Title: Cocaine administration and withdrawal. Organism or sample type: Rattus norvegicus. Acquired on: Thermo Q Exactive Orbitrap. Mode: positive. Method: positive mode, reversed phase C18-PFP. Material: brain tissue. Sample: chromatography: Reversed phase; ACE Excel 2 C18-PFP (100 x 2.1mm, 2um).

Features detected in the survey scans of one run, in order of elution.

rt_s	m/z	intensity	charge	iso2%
280	572.5	3.2e4	-	-
280	568.3	2.7e4	-	-
281	580.6	3.4e4	-	-
281	395.4	2.7e4	-	-
281	255.4	3.1e4	-	-
281	200.6	5.7e4	-	-
281	589.3	4.3e4	-	-
281	770.2	4.0e4	-	-
281	316.3	2.8e4	1	-
282	607.0	3.0e4	-	-
282	509.6	3.9e4	-	-
283	603.4	4.4e4	-	-
283	629.5	3.8e4	-	-
283	596.2	3.6e4	-	-
283	157.5	2.8e4	-	-
283	520.3	2.7e4	-	-
283	621.1	3.8e4	-	-
283	959.6	3.5e4	-	-
283	244.2	3.5e4	-	-
283	622.2	3.0e4	1	-
283	223.1	2.8e4	-	-
284	638.9	3.9e4	-	-
284	217.1	3.4e4	-	-
284	396.2	1.1e5	1	-
284	395.5	6.1e4	-	-
284	379.2	5.6e4	1	-
284	656.0	3.5e4	-	-
284	401.5	3.3e4	-	-
284	208.1	2.7e4	-	-
284	200.2	4.2e4	-	-
285	95.4	1.2e5	-	-
285	948.8	7.7e4	-	-
285	914.3	6.9e4	-	-
285	867.2	5.2e4	-	-
285	164.3	4.1e4	-	-
286	228.2	6.1e4	-	-
286	979.5	5.7e4	-	-
286	911.8	9.1e4	-	-
286	244.2	7.0e4	-	-
286	968.8	5.0e4	-	-
